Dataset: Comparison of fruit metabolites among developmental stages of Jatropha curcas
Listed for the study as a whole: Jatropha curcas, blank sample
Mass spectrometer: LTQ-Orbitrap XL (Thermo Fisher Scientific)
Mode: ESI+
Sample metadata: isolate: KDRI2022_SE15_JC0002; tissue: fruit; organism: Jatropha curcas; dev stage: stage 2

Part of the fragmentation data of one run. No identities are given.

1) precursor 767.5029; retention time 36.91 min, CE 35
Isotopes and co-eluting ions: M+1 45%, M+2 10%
[751.3411,100]
[750.7064,12]
[733.4146,6]
[741.3659,5]
[656.3587,5]
[724.2743,4]

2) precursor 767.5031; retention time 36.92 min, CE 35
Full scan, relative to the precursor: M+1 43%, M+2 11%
[749.3027,100]
[750.3580,34]
[739.2658,8]
[654.2438,7]
[731.3746,6]
[722.2891,5]
[723.3237,4]
[636.2632,3]

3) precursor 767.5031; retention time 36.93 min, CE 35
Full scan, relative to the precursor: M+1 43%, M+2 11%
[749.3192,100]
[750.3355,34]
[751.3470,8]
[739.2641,7]
[654.3172,6]
[722.2946,5]
[731.3978,4]
[723.2876,4]

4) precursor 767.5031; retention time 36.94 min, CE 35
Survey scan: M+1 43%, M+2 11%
[751.2485,100]
[741.4209,5]
[733.5101,4]
[656.2855,4]
[724.3112,3]

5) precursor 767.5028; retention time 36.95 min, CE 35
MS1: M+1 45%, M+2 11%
[749.3323,100]
[750.3442,30]
[739.2741,8]
[654.2949,7]
[731.3688,5]
[722.3117,4]
[636.3118,4]

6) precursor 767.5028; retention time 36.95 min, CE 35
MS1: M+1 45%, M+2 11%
[749.3398,100]
[750.3597,38]
[739.3164,9]
[654.2626,6]
[751.3867,6]
[731.3832,4]
[722.3362,4]
[723.3115,3]
[740.3314,3]

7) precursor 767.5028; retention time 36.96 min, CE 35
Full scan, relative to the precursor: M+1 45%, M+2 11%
[749.3259,100]
[750.3757,53]
[751.3853,11]
[739.2724,8]
[654.3179,5]
[723.3444,5]
[731.4414,4]
[740.3837,4]
[722.3514,3]

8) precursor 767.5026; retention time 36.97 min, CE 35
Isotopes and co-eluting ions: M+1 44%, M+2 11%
[749.3470,100]
[750.3690,33]
[739.2968,8]
[654.2526,7]
[731.3878,6]
[722.2878,4]
[636.3039,4]

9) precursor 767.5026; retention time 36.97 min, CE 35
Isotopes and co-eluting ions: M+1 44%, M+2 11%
[749.3958,100]
[750.3282,36]
[751.3063,7]
[739.3749,7]
[654.3146,6]
[731.4192,5]
[722.2430,4]
[723.3301,4]

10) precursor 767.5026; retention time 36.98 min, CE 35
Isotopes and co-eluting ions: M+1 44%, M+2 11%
[749.3980,100]
[750.3369,54]
[751.3309,13]
[739.2883,6]
[654.2399,5]
[740.3334,4]
[723.3514,4]
[655.2654,3]
[731.4365,3]
[722.3034,3]

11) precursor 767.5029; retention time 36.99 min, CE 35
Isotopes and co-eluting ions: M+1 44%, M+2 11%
[749.3574,100]
[750.3655,33]
[739.3349,7]
[654.2949,7]
[731.3848,5]
[722.2801,4]
[636.2607,4]
[723.3873,3]

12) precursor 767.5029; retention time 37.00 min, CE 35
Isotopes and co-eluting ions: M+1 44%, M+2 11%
[749.3515,100]
[750.3944,37]
[739.2894,9]
[751.3182,7]
[654.3041,7]
[731.4016,4]
[723.2963,4]
[722.3115,3]
[740.3964,3]
